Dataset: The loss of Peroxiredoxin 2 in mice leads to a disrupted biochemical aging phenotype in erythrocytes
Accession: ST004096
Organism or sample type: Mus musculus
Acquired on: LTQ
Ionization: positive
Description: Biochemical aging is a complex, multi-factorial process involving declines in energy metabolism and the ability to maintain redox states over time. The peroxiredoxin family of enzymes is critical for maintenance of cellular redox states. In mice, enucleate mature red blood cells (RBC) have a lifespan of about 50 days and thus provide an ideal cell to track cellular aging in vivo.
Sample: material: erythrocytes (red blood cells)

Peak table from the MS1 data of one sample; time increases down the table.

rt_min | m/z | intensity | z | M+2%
3.30 | 408.4 | 6.9e3 | - | -
3.31 | 412.8 | 8.4e3 | - | -
3.31 | 560.4 | 6.5e3 | - | -
3.32 | 410.3 | 1.7e4 | - | -
3.33 | 564.2 | 4.7e4 | 1 | -
3.33 | 346.1 | 6.6e3 | - | -
3.34 | 129.1 | 3.9e4 | - | -
3.34 | 411.7 | 3.4e4 | - | -
3.34 | 453.9 | 8.8e3 | - | -
3.34 | 407.4 | 8.3e3 | - | -
3.34 | 253.1 | 7.9e3 | - | -
3.34 | 504.3 | 7.6e3 | 1 | -
3.34 | 111.2 | 6.6e3 | - | -
3.35 | 445.9 | 6.4e3 | - | -
3.35 | 427.2 | 6.2e3 | - | -
3.36 | 194.1 | 2.6e4 | - | -
3.36 | 104.2 | 2.3e4 | - | -
3.36 | 263.1 | 7.6e3 | - | -
3.37 | 208.1 | 3.2e4 | - | -
3.37 | 216.1 | 2.1e4 | - | -
3.37 | 119.1 | 1.9e4 | - | -
3.37 | 312.1 | 8.0e3 | - | -
3.37 | 113.2 | 7.6e3 | - | -
3.37 | 425.4 | 7.5e3 | - | -
3.38 | 174.1 | 4.2e4 | - | -
3.38 | 325.3 | 2.6e4 | - | -
3.38 | 126.2 | 9.1e3 | - | -
3.38 | 238.1 | 9.0e3 | - | -
3.38 | 261.1 | 7.5e3 | - | -
3.38 | 402.4 | 6.4e3 | - | -
3.38 | 394.4 | 3.7e4 | - | -
3.38 | 214.1 | 1.5e4 | - | -
3.38 | 101.2 | 1.1e4 | - | -
3.39 | 154.2 | 1.1e4 | - | -
3.40 | 233.3 | 3.0e4 | - | -
3.40 | 134.2 | 2.0e4 | - | -
3.40 | 211.0 | 2.3e4 | - | -
3.40 | 341.1 | 9.3e3 | - | -
3.40 | 332.0 | 7.8e3 | - | -
3.40 | 322.3 | 7.5e3 | - | -
3.40 | 317.2 | 7.1e3 | - | -
3.40 | 345.0 | 6.6e3 | - | -
3.41 | 191.1 | 1.9e4 | - | -
3.41 | 249.1 | 9.9e3 | - | -
3.41 | 306.1 | 6.5e3 | - | -
3.42 | 608.2 | 4.1e4 | 1 | 15
3.42 | 192.1 | 3.4e4 | - | -
3.42 | 231.1 | 1.6e4 | - | -
3.42 | 259.2 | 9.3e3 | - | -
3.43 | 265.1 | 1.6e4 | - | -
3.43 | 388.1 | 6.7e3 | - | -
3.43 | 400.2 | 6.3e3 | - | -
3.43 | 342.0 | 6.3e3 | - | -
3.43 | 164.0 | 4.3e4 | - | -
3.43 | 146.1 | 3.2e4 | - | -
3.43 | 243.0 | 1.1e4 | - | -
3.43 | 378.1 | 7.0e3 | - | -
3.43 | 361.2 | 6.2e3 | - | -
3.44 | 251.1 | 1.9e4 | - | -
3.46 | 160.2 | 2.2e4 | - | -
3.46 | 408.1 | 1.1e4 | - | -
3.46 | 398.9 | 6.9e3 | - | -
3.46 | 158.2 | 1.9e4 | - | -
3.47 | 176.1 | 3.6e4 | - | -
3.47 | 157.1 | 2.9e4 | - | -
3.47 | 329.3 | 2.3e4 | - | -
3.47 | 271.1 | 1.4e4 | - | -
3.48 | 159.1 | 2.5e4 | - | -
3.48 | 412.0 | 2.3e4 | 1 | -
3.48 | 128.2 | 1.9e4 | - | -
3.48 | 177.0 | 3.0e4 | - | -
3.48 | 392.1 | 7.6e3 | - | -
3.49 | 411.6 | 2.9e4 | - | -
3.49 | 464.1 | 2.3e4 | 1 | -
3.49 | 454.7 | 7.3e3 | - | -
3.49 | 261.3 | 6.8e3 | - | -
3.50 | 469.9 | 1.1e4 | 1 | 11
3.50 | 441.2 | 1.1e4 | - | -
3.50 | 409.6 | 9.2e3 | - | -
3.51 | 652.3 | 2.2e4 | 1 | 19
3.51 | 335.2 | 2.1e4 | - | -
3.51 | 141.2 | 2.0e4 | - | -
3.51 | 370.2 | 1.0e4 | - | -
3.51 | 411.0 | 4.9e4 | - | -
3.51 | 175.0 | 3.4e4 | - | -
3.51 | 390.2 | 1.0e4 | - | -
3.51 | 317.8 | 7.1e3 | - | -
3.52 | 155.1 | 2.0e4 | - | -
3.52 | 389.2 | 1.6e4 | - | -
3.52 | 288.1 | 1.1e4 | - | -
3.52 | 337.9 | 7.8e3 | - | -
3.53 | 294.1 | 1.3e4 | - | -
3.54 | 311.2 | 2.6e4 | - | -
3.54 | 297.9 | 1.9e4 | - | -
3.54 | 291.1 | 1.6e4 | - | -
3.54 | 613.3 | 1.3e4 | 1 | -
3.54 | 290.1 | 1.2e4 | - | -
3.54 | 345.2 | 9.0e3 | - | -
3.54 | 418.2 | 5.3e4 | - | -
3.54 | 450.6 | 2.3e4 | 1 | -
3.54 | 282.1 | 2.0e4 | - | -
3.54 | 431.5 | 1.9e4 | - | -
3.54 | 296.2 | 1.8e4 | - | -
3.54 | 317.1 | 1.6e4 | - | -
3.54 | 401.3 | 1.5e4 | - | -
3.54 | 565.2 | 1.5e4 | - | -
3.54 | 452.7 | 1.2e4 | - | -
3.54 | 402.4 | 8.3e3 | 1 | -
3.55 | 595.9 | 5.0e4 | - | -
3.55 | 596.9 | 4.9e4 | - | -
3.55 | 359.5 | 4.9e4 | - | -
3.55 | 425.2 | 4.7e4 | - | -
3.55 | 597.9 | 4.6e4 | - | -
3.55 | 603.9 | 4.2e4 | 1 | 29
3.55 | 427.2 | 3.7e4 | - | -
3.55 | 241.0 | 3.7e4 | - | -
3.55 | 592.5 | 3.4e4 | - | -
3.55 | 611.9 | 3.1e4 | - | -
3.55 | 428.3 | 3.1e4 | - | -
3.55 | 450.0 | 2.6e4 | 1 | -
3.55 | 316.0 | 2.4e4 | - | -
3.55 | 398.9 | 1.9e4 | - | -
3.55 | 337.0 | 1.7e4 | - | -
3.55 | 331.9 | 1.2e4 | - | -
3.55 | 600.7 | 1.2e4 | - | -
3.55 | 434.1 | 9.6e3 | - | -
3.55 | 617.9 | 7.8e3 | - | -
3.55 | 516.8 | 6.6e3 | - | -
3.55 | 315.0 | 5.6e4 | - | -
3.55 | 594.0 | 3.5e4 | - | -
3.55 | 376.0 | 2.7e4 | - | -
3.55 | 281.1 | 1.7e4 | - | -
3.55 | 336.2 | 1.1e4 | - | -
3.55 | 99.2 | 1.1e4 | - | -
3.55 | 603.3 | 9.9e3 | - | -
3.55 | 591.4 | 8.3e3 | - | -
3.55 | 758.4 | 7.4e3 | - | -
3.55 | 334.0 | 7.3e3 | - | -
3.55 | 365.4 | 7.3e3 | - | -
3.56 | 594.8 | 4.2e4 | - | -
3.56 | 426.2 | 4.1e4 | - | -
3.56 | 429.2 | 2.6e4 | - | -
3.56 | 413.1 | 2.4e4 | - | -
3.56 | 610.4 | 2.3e4 | - | -
3.56 | 611.0 | 2.3e4 | - | -
3.56 | 233.0 | 2.2e4 | - | -
3.56 | 419.2 | 1.9e4 | - | -
3.56 | 563.2 | 1.5e4 | - | -
3.56 | 759.3 | 1.4e4 | - | -
3.56 | 467.0 | 1.3e4 | 1 | -
3.56 | 309.0 | 1.3e4 | - | -
3.56 | 320.5 | 1.2e4 | - | -
3.56 | 400.3 | 9.8e3 | - | -
3.56 | 347.9 | 8.1e3 | - | -
3.56 | 602.1 | 8.0e3 | - | -
3.57 | 463.9 | 4.6e4 | 1 | -
3.57 | 593.7 | 2.8e4 | - | -
3.57 | 137.2 | 2.6e4 | - | -
3.57 | 430.1 | 2.4e4 | 1 | -
3.57 | 309.9 | 2.4e4 | - | -
3.57 | 444.0 | 2.3e4 | - | -
3.57 | 413.5 | 2.1e4 | - | -
3.57 | 422.1 | 2.0e4 | - | -
3.57 | 602.7 | 1.9e4 | - | -
3.57 | 461.6 | 1.3e4 | 1 | -
3.57 | 456.4 | 1.2e4 | - | -
3.57 | 338.2 | 1.0e4 | - | -
3.57 | 340.0 | 8.8e3 | - | -
3.58 | 357.3 | 4.3e4 | - | -
3.58 | 298.0 | 2.5e4 | - | -
3.58 | 296.8 | 2.5e4 | - | -
3.58 | 329.2 | 2.5e4 | - | -
3.58 | 265.1 | 2.4e4 | - | -
3.58 | 289.1 | 2.1e4 | - | -
3.58 | 314.2 | 1.9e4 | - | -
3.58 | 696.4 | 1.5e4 | - | -
3.58 | 414.2 | 1.1e4 | - | -
3.58 | 399.3 | 1.0e4 | - | -
3.58 | 321.2 | 8.9e3 | - | -
3.58 | 387.5 | 6.9e3 | - | -
3.58 | 436.2 | 6.3e3 | - | -
3.58 | 134.2 | 4.8e4 | - | -
3.58 | 311.9 | 2.2e4 | - | -
3.58 | 293.2 | 1.5e4 | - | -
3.58 | 307.0 | 1.4e4 | - | -
3.58 | 408.6 | 1.0e4 | - | -
3.58 | 433.1 | 8.4e3 | - | -
3.58 | 322.3 | 7.9e3 | - | -
3.59 | 140.2 | 1.0e4 | - | -
3.60 | 441.1 | 1.1e4 | - | -
3.60 | 384.5 | 7.8e3 | - | -
3.61 | 344.1 | 1.6e4 | - | -
3.61 | 343.1 | 1.1e4 | - | -
3.62 | 105.1 | 1.5e4 | - | -
3.62 | 332.2 | 8.9e3 | - | -
3.63 | 608.1 | 8.7e3 | - | -
3.63 | 338.9 | 6.1e3 | - | -
3.63 | 191.1 | 2.4e4 | - | -
3.63 | 275.1 | 8.5e3 | - | -
3.63 | 398.2 | 7.0e3 | - | -
3.64 | 375.2 | 6.8e3 | - | -
3.65 | 379.2 | 3.3e4 | - | -
3.65 | 408.2 | 7.5e3 | - | -
3.65 | 371.7 | 7.3e3 | - | -
3.65 | 381.5 | 7.2e3 | - | -
3.65 | 740.4 | 6.4e3 | 1 | -
3.65 | 463.9 | 3.5e4 | 1 | -
3.65 | 170.1 | 2.3e4 | - | -
3.65 | 296.1 | 1.3e4 | - | -
3.65 | 409.8 | 1.3e4 | - | -
3.65 | 371.1 | 7.5e3 | - | -
3.65 | 369.3 | 6.5e3 | - | -
3.66 | 410.9 | 2.7e4 | - | -
3.66 | 146.1 | 1.5e4 | - | -
3.67 | 162.1 | 2.0e4 | - | -
3.68 | 267.2 | 1.2e4 | - | -
3.68 | 352.1 | 6.7e3 | - | -
3.70 | 119.1 | 1.5e4 | - | -
3.70 | 176.1 | 3.0e4 | - | -
3.70 | 319.0 | 2.9e4 | - | -
3.70 | 484.7 | 7.3e3 | - | -
3.70 | 403.6 | 7.0e3 | - | -
3.70 | 392.9 | 6.3e3 | - | -
3.71 | 401.3 | 4.4e4 | - | -
3.71 | 107.2 | 1.1e4 | - | -
3.71 | 393.4 | 8.5e3 | - | -
3.71 | 810.7 | 8.5e3 | - | -
3.72 | 337.1 | 9.1e3 | - | -
3.74 | 412.1 | 1.9e4 | - | -
3.74 | 333.2 | 8.8e3 | - | -
3.74 | 353.2 | 6.8e3 | - | -
3.75 | 411.6 | 2.8e4 | - | -
3.75 | 160.2 | 2.7e4 | - | -
3.75 | 121.2 | 1.9e4 | - | -
3.75 | 388.2 | 8.0e3 | - | -
3.75 | 340.3 | 7.9e3 | - | -
3.76 | 143.2 | 3.1e4 | - | -
3.77 | 423.3 | 3.6e4 | 1 | -
3.77 | 321.2 | 2.8e4 | - | -
3.77 | 410.4 | 2.2e4 | - | -
3.77 | 315.3 | 1.8e4 | - | -
3.77 | 414.6 | 1.1e4 | - | -
3.77 | 339.3 | 7.2e3 | - | -
3.77 | 409.4 | 1.4e4 | - | -
3.77 | 358.1 | 7.3e3 | - | -
3.80 | 101.2 | 5.9e4 | - | -
3.80 | 163.1 | 4.4e4 | - | -
3.80 | 118.2 | 1.8e4 | - | -
3.80 | 303.2 | 9.9e3 | - | -
3.80 | 360.9 | 8.5e3 | - | -
3.80 | 461.1 | 8.4e3 | - | -
3.80 | 462.1 | 7.6e3 | - | -
3.80 | 389.9 | 6.4e3 | - | -
3.81 | 319.1 | 2.8e4 | - | -
3.81 | 378.0 | 2.6e4 | 1 | -
3.81 | 376.9 | 1.6e4 | - | -
3.81 | 117.2 | 9.5e3 | - | -
3.81 | 375.9 | 9.3e3 | - | -
3.81 | 382.4 | 6.6e3 | - | -
3.82 | 164.1 | 4.9e4 | - | -
3.82 | 445.3 | 2.9e4 | 1 | 13
3.82 | 411.8 | 2.6e4 | - | -
3.82 | 254.0 | 2.2e4 | - | -
3.82 | 362.1 | 6.8e3 | - | -
3.82 | 381.1 | 6.4e3 | - | -
3.82 | 233.2 | 2.6e4 | - | -
3.83 | 100.2 | 3.1e4 | - | -
3.83 | 125.2 | 1.2e4 | - | -
3.83 | 434.2 | 1.1e4 | - | -
3.83 | 432.3 | 9.0e3 | - | -
3.83 | 317.4 | 8.4e3 | - | -
3.83 | 535.8 | 8.0e3 | - | -
3.83 | 348.1 | 7.1e3 | - | -
3.84 | 432.0 | 9.9e3 | - | -
3.85 | 411.3 | 3.6e4 | - | -
3.85 | 290.0 | 1.1e4 | - | -
3.85 | 719.0 | 8.0e3 | 1 | -
3.86 | 243.1 | 2.1e4 | - | -
3.86 | 154.2 | 1.1e4 | - | -
3.86 | 810.9 | 1.0e4 | 1 | -
3.86 | 389.1 | 6.7e3 | - | -
3.86 | 108.2 | 6.3e3 | - | -
3.87 | 467.4 | 2.9e4 | 1 | -
3.89 | 411.0 | 4.0e4 | - | -
3.89 | 228.0 | 2.6e4 | - | -
3.89 | 319.1 | 1.8e4 | - | -
3.89 | 346.1 | 1.3e4 | - | -
3.90 | 406.4 | 7.1e3 | - | -
3.90 | 353.6 | 6.8e3 | - | -
3.90 | 370.3 | 6.4e3 | - | -
3.90 | 357.3 | 6.2e3 | - | -
3.90 | 156.2 | 1.1e4 | - | -
3.90 | 408.5 | 1.1e4 | - | -
3.90 | 355.1 | 6.2e3 | - | -
3.91 | 402.4 | 9.0e3 | - | -
3.91 | 481.3 | 6.6e3 | - | -
3.91 | 435.2 | 6.3e3 | - | -
3.92 | 211.1 | 3.8e4 | - | -
3.92 | 242.1 | 2.5e4 | - | -
3.92 | 371.2 | 8.8e3 | - | -
3.92 | 423.3 | 6.9e3 | - | -
3.92 | 384.2 | 6.8e3 | - | -
3.92 | 264.1 | 1.2e4 | - | -
3.92 | 489.3 | 1.2e4 | - | -
3.92 | 305.1 | 1.0e4 | - | -
3.92 | 490.1 | 9.8e3 | 1 | -
3.92 | 483.9 | 7.7e3 | - | -
3.92 | 483.3 | 7.3e3 | 1 | -
3.94 | 288.2 | 4.9e4 | 1 | -
3.94 | 321.0 | 1.8e4 | - | -
3.94 | 320.0 | 1.4e4 | - | -
3.94 | 303.1 | 1.3e4 | - | -
3.94 | 409.0 | 9.9e3 | - | -
3.94 | 347.3 | 6.4e3 | - | -
3.94 | 339.4 | 6.2e3 | - | -
3.95 | 168.1 | 5.6e4 | - | -
3.95 | 227.1 | 3.3e4 | - | -
3.95 | 178.1 | 2.9e4 | - | -
3.95 | 410.3 | 2.2e4 | - | -
3.95 | 104.2 | 2.0e4 | - | -
3.95 | 333.1 | 9.9e3 | - | -
3.96 | 172.3 | 5.2e4 | - | -
3.96 | 411.4 | 3.7e4 | 1 | -
3.96 | 262.1 | 2.0e4 | - | -
3.96 | 190.1 | 5.6e4 | - | -
3.96 | 222.0 | 3.4e4 | - | -
3.96 | 221.2 | 1.8e4 | - | -
3.96 | 511.4 | 1.8e4 | - | -
3.97 | 471.1 | 4.7e4 | 1 | 12
3.97 | 153.1 | 2.9e4 | - | -
3.97 | 337.2 | 8.3e3 | - | -
3.97 | 415.3 | 6.3e3 | - | -
3.99 | 287.1 | 1.1e4 | - | -
3.99 | 263.1 | 1.1e4 | - | -
3.99 | 377.2 | 6.7e3 | - | -
3.99 | 485.0 | 6.4e3 | - | -
3.99 | 332.9 | 2.6e4 | 1 | -
3.99 | 133.1 | 2.2e4 | - | -
3.99 | 385.5 | 8.8e3 | - | -
4.00 | 230.1 | 2.9e4 | - | -
4.01 | 331.1 | 2.3e4 | - | -
4.01 | 533.4 | 2.1e4 | 1 | -
4.01 | 338.1 | 7.8e3 | - | -
4.01 | 561.9 | 7.1e3 | 1 | -
4.01 | 399.0 | 7.1e3 | - | -
4.01 | 536.0 | 6.7e3 | - | -
4.02 | 475.7 | 7.3e3 | - | -
4.03 | 336.2 | 9.0e3 | - | -
4.03 | 443.7 | 6.5e3 | - | -
4.04 | 248.1 | 1.6e4 | - | -
4.04 | 321.2 | 9.2e3 | - | -
4.04 | 120.1 | 7.2e3 | - | -
4.04 | 361.1 | 2.6e4 | - | -
4.04 | 555.4 | 1.8e4 | - | -
4.04 | 362.1 | 1.1e4 | - | -
4.04 | 320.2 | 6.6e3 | - | -
4.05 | 389.7 | 9.1e3 | - | -
4.06 | 410.0 | 1.5e4 | - | -
4.06 | 650.2 | 9.9e3 | - | -
4.06 | 411.8 | 2.1e4 | - | -
4.06 | 269.1 | 1.5e4 | - | -
4.06 | 413.3 | 8.7e3 | - | -
4.06 | 398.1 | 7.5e3 | - | -
4.06 | 353.3 | 7.2e3 | - | -
4.06 | 358.3 | 6.3e3 | - | -
4.06 | 421.2 | 6.3e3 | - | -
4.07 | 268.1 | 2.8e4 | - | -
4.07 | 408.3 | 1.0e4 | - | -
4.08 | 577.5 | 1.7e4 | 1 | -
4.08 | 382.2 | 6.9e3 | - | -
4.09 | 242.1 | 2.5e4 | - | -
4.09 | 411.1 | 4.2e4 | - | -
4.09 | 275.1 | 1.0e4 | - | -
4.09 | 345.1 | 1.0e4 | - | -
4.09 | 349.1 | 7.0e3 | - | -
4.10 | 356.1 | 5.3e4 | 1 | -
4.10 | 332.1 | 1.5e4 | - | -
4.11 | 277.1 | 1.0e4 | - | -
4.11 | 369.3 | 9.7e3 | - | -
4.11 | 386.9 | 6.5e3 | - | -
4.11 | 155.1 | 3.1e4 | - | -
4.11 | 410.5 | 1.7e4 | - | -
4.11 | 368.6 | 7.5e3 | - | -
4.12 | 414.2 | 1.1e4 | - | -
4.12 | 312.4 | 8.6e3 | - | -
4.12 | 399.3 | 6.8e3 | - | -
4.12 | 415.3 | 6.5e3 | - | -
4.13 | 221.1 | 1.4e4 | - | -
4.13 | 398.1 | 6.6e3 | - | -
4.14 | 411.9 | 2.9e4 | - | -
4.14 | 270.0 | 2.9e4 | - | -
4.14 | 293.2 | 1.1e4 | - | -
4.14 | 375.2 | 8.6e3 | - | -
4.15 | 373.1 | 1.9e4 | - | -
4.16 | 368.2 | 1.1e4 | - | -
4.16 | 361.1 | 1.0e4 | - | -
4.16 | 360.3 | 9.0e3 | - | -
4.16 | 362.3 | 9.0e3 | - | -
4.16 | 805.0 | 7.3e3 | 1 | -
4.16 | 423.2 | 7.0e3 | 1 | -
